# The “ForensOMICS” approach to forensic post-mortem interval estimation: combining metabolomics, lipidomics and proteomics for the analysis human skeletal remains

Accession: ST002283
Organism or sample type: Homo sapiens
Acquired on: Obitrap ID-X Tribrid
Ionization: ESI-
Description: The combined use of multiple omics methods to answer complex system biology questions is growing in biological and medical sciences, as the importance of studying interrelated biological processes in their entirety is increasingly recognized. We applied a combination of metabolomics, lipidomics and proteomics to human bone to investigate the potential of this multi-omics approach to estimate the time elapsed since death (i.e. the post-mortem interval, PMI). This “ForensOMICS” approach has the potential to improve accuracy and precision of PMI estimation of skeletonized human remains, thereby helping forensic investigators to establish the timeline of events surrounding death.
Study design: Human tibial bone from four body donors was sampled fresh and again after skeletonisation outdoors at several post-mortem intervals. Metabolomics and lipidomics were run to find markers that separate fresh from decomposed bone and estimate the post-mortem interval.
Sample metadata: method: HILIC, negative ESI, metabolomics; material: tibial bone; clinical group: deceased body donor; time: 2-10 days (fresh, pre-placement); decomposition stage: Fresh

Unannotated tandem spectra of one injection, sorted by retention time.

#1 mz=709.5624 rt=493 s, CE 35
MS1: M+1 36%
112.9855   455; 113.0245   1000; 186.8217   219; 227.1382   202; 313.0336   194
327.0786   166

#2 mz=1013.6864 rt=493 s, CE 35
101.0411   47; 140.0725   65; 312.2965   80; 571.0831   94; 775.7164   109
844.1000   114; 968.6996   1000

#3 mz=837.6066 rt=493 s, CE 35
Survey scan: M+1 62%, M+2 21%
95.8942   94; 215.1286   230; 255.2321   186; 261.2464   197; 350.3967   193
423.8131   187; 673.2538   193; 699.5583   265; 700.5643   241; 701.5594   1000
791.6166   821; 812.0956   207

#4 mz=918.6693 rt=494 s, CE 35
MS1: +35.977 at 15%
134.9440   478; 153.1006   512; 179.1181   515; 281.2477   1000; 322.2439   571
356.9064   609; 398.2426   530; 466.1986   609; 466.9287   565; 485.4571   605
594.1693   643; 856.5867   688

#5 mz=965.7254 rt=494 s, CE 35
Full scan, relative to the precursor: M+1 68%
109.8919   248; 112.9851   569; 118.9451   272; 190.9064   330; 210.1362   294
247.7624   296; 255.2314   1000; 281.2470   458; 295.2267   420; 441.5143   347

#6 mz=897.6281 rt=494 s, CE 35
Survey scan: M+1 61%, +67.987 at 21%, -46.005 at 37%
112.9849   775; 118.9472   225; 125.0964   287; 129.0291   259; 203.7796   305
244.9341   379; 352.0021   318; 368.8265   311; 372.8585   332; 516.5494   307
516.6619   325; 831.5898   1000

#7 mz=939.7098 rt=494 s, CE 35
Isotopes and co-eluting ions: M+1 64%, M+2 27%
151.0916   293; 169.1376   300; 206.9801   278; 207.1432   294; 209.8452   307
241.7902   309; 255.2314   1000; 261.8913   297; 272.7803   317; 281.2474   429
519.5331   399; 629.3203   377; 761.4208   805; 893.6251   549

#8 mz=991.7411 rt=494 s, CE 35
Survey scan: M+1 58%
207.1463   247; 229.0421   288; 255.2320   390; 255.8822   273; 273.9373   271
281.2472   1000; 293.2104   519; 331.8882   298; 370.9856   316; 436.2908   268
571.6127   306; 677.9239   365; 814.4269   300; 906.1451   332

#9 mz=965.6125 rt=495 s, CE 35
107.0395   208; 112.9848   686; 142.0690   328; 179.8080   431; 216.0619   407
255.2312   947; 281.2468   1000; 293.2094   450; 297.2417   454; 449.7714   434
691.8187   392; 769.6221   684; 805.3525   457

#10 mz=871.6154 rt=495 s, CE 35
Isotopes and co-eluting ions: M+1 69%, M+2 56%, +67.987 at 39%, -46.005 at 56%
112.8911   209; 112.9849   1000; 116.0456   190; 120.9226   190; 123.9013   178
146.8531   185; 191.8271   272; 244.2880   265; 288.1602   302; 457.3232   275
565.3536   283; 743.6060   709; 752.5847   282; 871.6241   514

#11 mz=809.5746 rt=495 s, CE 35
97.0652   40; 125.0964   583; 187.0965   158; 243.1223   53; 255.2314   324
261.1328   107; 281.2469   369; 499.3616   274; 525.3771   264; 763.6052   1000

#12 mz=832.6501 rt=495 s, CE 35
125.0964   85; 255.2314   98; 281.2469   886; 283.2625   305; 309.2781   43
508.3377   36; 764.6085   80; 772.5818   1000; 786.4413   35

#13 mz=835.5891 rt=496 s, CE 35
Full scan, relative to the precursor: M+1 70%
125.0964   254; 151.1118   96; 187.0968   55; 255.2315   109; 261.1334   52
281.2471   508; 375.7256   41; 478.6945   40; 525.3774   249; 529.0453   41
699.5577   916; 775.5941   159; 789.4492   65; 789.6182   1000

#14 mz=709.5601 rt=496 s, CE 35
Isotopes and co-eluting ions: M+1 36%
112.9856   849; 113.0245   1000; 156.1979   280; 375.6913   315; 436.9731   344
451.3138   339; 596.0078   342

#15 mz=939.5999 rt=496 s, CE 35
112.0736   328; 112.9851   1000; 115.0809   339; 121.1588   342; 167.1425   475
172.1978   506; 361.1962   617; 372.7092   535; 648.2311   654; 743.6016   767
800.8817   591; 820.4255   542; 869.4719   724; 921.7017   545

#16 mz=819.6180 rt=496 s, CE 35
93.8727   43; 99.0825   41; 113.8381   54; 119.0019   58; 168.0422   195
217.7856   73; 302.8673   95; 455.4128   89; 459.4247   77; 486.3475   101
769.6196   1000

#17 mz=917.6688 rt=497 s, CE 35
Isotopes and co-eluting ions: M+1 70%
122.0665   388; 150.9270   358; 165.9692   438; 242.1556   436; 253.2154   543
273.9501   525; 281.2464   1000; 315.8074   527; 425.2856   552; 512.7921   542
514.5868   500; 875.7632   571

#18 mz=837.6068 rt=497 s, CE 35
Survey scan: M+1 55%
125.0965   239; 126.0999   104; 268.2054   98; 281.2475   250; 282.2500   185
323.0403   93; 526.3818   110; 527.3859   193; 650.8080   91; 700.5606   109
701.5612   378; 714.0667   101; 790.6252   115; 791.6210   1000

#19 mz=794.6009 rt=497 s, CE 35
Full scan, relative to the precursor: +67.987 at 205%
108.9757   51; 331.7195   109; 417.4511   107; 437.8237   118; 744.6080   1000

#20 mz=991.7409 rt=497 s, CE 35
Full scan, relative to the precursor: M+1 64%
112.9848   267; 180.9729   164; 281.2469   1000; 787.2714   233

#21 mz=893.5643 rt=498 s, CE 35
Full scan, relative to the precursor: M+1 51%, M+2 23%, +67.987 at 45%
243.0536   76; 253.0376   39; 271.0483   201; 281.2476   58; 465.2883   48
489.2856   42; 491.3019   54; 507.2987   69; 509.2761   45; 535.2916   51
583.3133   155; 609.3295   171; 847.6625   40; 893.5627   1000

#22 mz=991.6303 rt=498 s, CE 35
112.9849   621; 187.8116   151; 212.9662   160; 218.9488   174; 249.1844   189
281.2467   914; 293.2106   237; 295.2261   304; 297.2414   324; 326.6752   164
415.9111   163; 444.0416   185; 795.6362   1000; 853.9160   194

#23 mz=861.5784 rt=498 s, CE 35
96.0063   118; 96.9594   1000; 96.9690   365; 102.9563   136; 120.1329   148
173.9738   179; 195.8411   201; 229.2772   208; 281.2474   622; 312.7800   223
551.3954   373; 743.6054   300; 801.6456   609; 815.6388   803

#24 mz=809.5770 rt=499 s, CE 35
97.0652   31; 125.0964   604; 187.0965   146; 243.1223   68; 255.2314   318
261.1328   120; 281.2469   353; 499.3615   267; 525.3770   237; 763.6050   1000

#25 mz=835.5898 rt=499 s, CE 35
97.0653   31; 125.0964   584; 187.0965   159; 243.1224   44; 261.1328   109
281.2470   690; 525.3773   490; 699.5575   72; 789.6208   1000

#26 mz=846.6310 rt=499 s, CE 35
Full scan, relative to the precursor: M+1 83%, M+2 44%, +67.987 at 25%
101.9021   32; 109.1223   33; 114.0265   40; 114.9735   46; 168.0419   111
478.4154   64; 698.8477   67; 729.6777   65; 796.6385   1000

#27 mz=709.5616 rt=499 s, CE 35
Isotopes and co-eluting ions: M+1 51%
108.0567   582; 112.9854   1000; 113.0244   802; 139.9133   487; 139.9785   479
150.9855   494; 170.1958   571; 217.1043   538; 469.3033   561; 479.4388   511

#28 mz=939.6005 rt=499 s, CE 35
112.9848   1000; 165.0431   323; 189.1773   338; 194.0835   323; 251.8942   349
255.2315   700; 439.6620   345; 643.2242   400; 733.6750   438; 743.6048   711
761.4193   793; 764.0078   361; 795.6368   854; 893.6216   976

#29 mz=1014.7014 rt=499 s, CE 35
123.9376   190; 310.1767   199; 330.9839   191; 332.1634   209; 440.6872   206
506.5140   215; 562.4488   197; 574.0560   216; 649.1734   203; 659.6349   214
689.6443   184; 707.5033   247; 759.4496   193; 968.6987   1000

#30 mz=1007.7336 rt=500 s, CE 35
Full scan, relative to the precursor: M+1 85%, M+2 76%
127.0526   583; 139.1429   640; 286.9577   789; 287.9442   976; 469.9054   826
572.7650   1000; 853.8499   845
